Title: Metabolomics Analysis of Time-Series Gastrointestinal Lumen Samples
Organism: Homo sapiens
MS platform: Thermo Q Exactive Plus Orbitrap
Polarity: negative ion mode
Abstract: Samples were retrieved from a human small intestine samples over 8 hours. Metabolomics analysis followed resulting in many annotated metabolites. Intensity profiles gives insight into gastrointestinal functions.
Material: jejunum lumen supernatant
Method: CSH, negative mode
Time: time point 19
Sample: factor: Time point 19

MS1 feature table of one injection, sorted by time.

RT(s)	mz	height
180	148.1115	1.3e5
180	447.2166	1.3e5
180	344.9296	9.3e4
180	146.0231	8.9e4
181	469.2640	3.3e5
181	310.9009	2.9e5
181	211.2256	2.0e5
181	226.0895	1.1e5
181	293.8902	8.9e4
181	137.0258	3.1e5
181	212.0958	2.0e5
181	220.0188	1.5e5
181	474.8519	1.2e5
182	314.9265	3.5e5
182	414.8856	2.4e5
182	433.3334	4.3e5
182	325.1829	2.7e5
182	396.9290	2.7e5
182	246.9800	2.1e5
182	336.9086	1.8e5
182	440.9475	1.2e5
182	121.0278	8.1e4
183	299.0048	2.2e5
183	381.0079	1.3e5
183	254.9598	3.6e5
183	694.5646	2.5e5
183	418.9113	2.3e5
183	276.9417	1.3e5
184	491.3573	4.2e5
184	298.1287	2.7e5
184	358.9447	2.6e5
184	197.0472	1.4e5
184	336.9627	2.9e5
184	135.0342	2.8e5
184	434.3360	1.5e5
184	215.0086	1.5e5
184	627.5550	1.1e5
184	409.2920	2.2e5
185	439.2819	2.6e5
185	212.9262	3.4e5
186	215.0033	3.4e5
186	292.8903	3.1e5
186	305.0220	1.3e5
186	297.1519	6.0e4
186	446.2221	5.8e4
187	409.2432	1.7e5
187	236.9702	1.4e5
187	201.0241	8.8e4
187	232.9781	3.6e5
187	234.9196	3.3e5
187	262.0199	1.7e5
187	364.8878	9.7e4
187	215.0810	6.9e4
187	312.8969	6.1e4
187	288.9075	3.9e5
187	173.9559	3.5e5
187	233.9228	2.3e5
187	292.9448	1.7e5
187	209.9331	1.4e5
187	291.0064	6.1e4
188	445.2199	3.7e5
188	447.2167	1.6e5
188	297.9964	1.3e5
188	412.8943	5.8e4
188	214.0646	1.6e5
188	268.9001	1.2e5
188	142.9773	1.2e5
188	496.8884	9.8e4
188	114.9346	9.6e4
189	381.0081	1.1e5
189	212.0482	1.5e5
189	287.9105	1.2e5
189	417.2039	4.6e5
189	381.2272	4.2e5
189	434.8600	5.7e4
190	213.1324	1.4e5
190	226.0896	1.1e5
190	470.2665	1.0e5
190	157.0854	9.8e4
190	175.9516	9.7e4
190	419.3180	4.2e5
190	393.2930	3.5e5
190	394.2614	2.0e5
190	465.3236	1.8e5
190	483.3259	1.8e5
190	344.1339	1.7e5
190	482.3312	1.6e5
190	389.2892	1.6e5
190	477.2778	1.5e5
190	445.3519	1.3e5
191	393.2816	3.2e5
191	211.2257	2.4e5
191	298.1287	2.2e5
191	488.3100	2.0e5
191	507.3732	1.8e5
191	415.3050	1.8e5
191	156.9958	1.6e5
191	405.3025	1.3e5
191	404.8955	7.1e4
191	114.3286	3.7e5
191	114.3310	1.7e5
192	725.5729	3.6e5
192	311.1674	3.4e5
192	486.3102	2.8e5
192	434.3368	2.0e5
192	316.1027	1.1e5
192	284.3518	3.5e5
192	220.0187	2.5e5
193	329.2684	4.9e5
193	421.2973	3.9e5
193	341.2213	3.2e5
193	256.2351	3.1e5
193	135.0343	2.8e5
193	529.2710	1.2e5
193	687.5765	1.1e5
193	383.2419	4.4e5
193	212.0515	2.7e5
193	171.1374	2.4e5
193	469.2641	4.2e5
194	439.2818	3.1e5
194	118.0282	1.5e5
194	199.1691	1.3e5
194	441.2788	1.3e5
195	383.3151	1.4e5
195	218.0051	1.5e5
195	373.3125	1.3e5
196	212.0925	3.8e5
196	146.0232	6.0e4
196	140.9849	5.8e4
196	121.0278	1.1e5
196	373.0088	9.0e4
197	202.9860	2.1e5
197	240.9444	6.0e4
198	405.2664	1.3e5
198	174.9606	5.8e4
198	209.0033	5.8e4
198	310.9010	2.7e5
198	157.0854	1.3e5
199	446.2221	1.2e5
199	292.8903	3.4e5
200	136.9351	1.0e5
201	312.8970	9.6e4
201	215.0033	4.2e5
201	470.2667	1.4e5
202	268.9003	1.3e5
202	394.2863	1.1e5
202	172.9521	6.5e4
202	215.0806	5.6e4
202	288.9076	3.7e5
203	246.9800	1.2e5
203	212.0480	1.6e5
203	159.9740	1.5e5
203	213.0180	1.3e5
203	418.9116	1.7e5
203	352.9278	9.1e4
203	115.9190	5.8e4
204	297.2787	5.9e4
204	282.2508	1.6e5
204	292.9449	1.5e5
204	212.0437	1.5e5
204	297.1519	1.0e5
204	215.0806	9.6e4
204	234.9196	3.8e5
204	212.0515	2.3e5
204	212.0993	1.8e5
204	279.2318	1.5e5
205	393.2821	2.3e5
205	391.3022	7.0e4
205	445.2198	3.9e5
205	409.2432	2.2e5
205	213.1326	1.4e5
205	465.3240	1.2e5
205	142.9773	1.2e5
206	135.0343	2.2e5
206	213.0195	1.4e5
207	142.0394	9.9e4
207	287.9104	9.4e4
207	469.2100	1.1e5
208	311.2945	4.8e5
208	421.3075	1.5e5
208	215.0810	7.9e4
208	137.0258	2.4e5
208	209.9330	1.3e5
208	201.0241	9.9e4
208	226.0894	1.1e5
209	220.0188	1.4e5
209	297.2787	4.6e5
209	176.9478	4.1e5
209	492.3601	1.6e5
209	507.3747	1.4e5
210	449.3109	3.2e5
210	214.0649	1.5e5
210	381.0079	1.0e5
210	496.8885	9.5e4
210	156.9417	2.6e5
210	762.5329	1.2e5
210	115.9190	1.2e5
210	434.8597	9.9e4
210	420.3214	5.9e4
211	135.0343	2.2e5
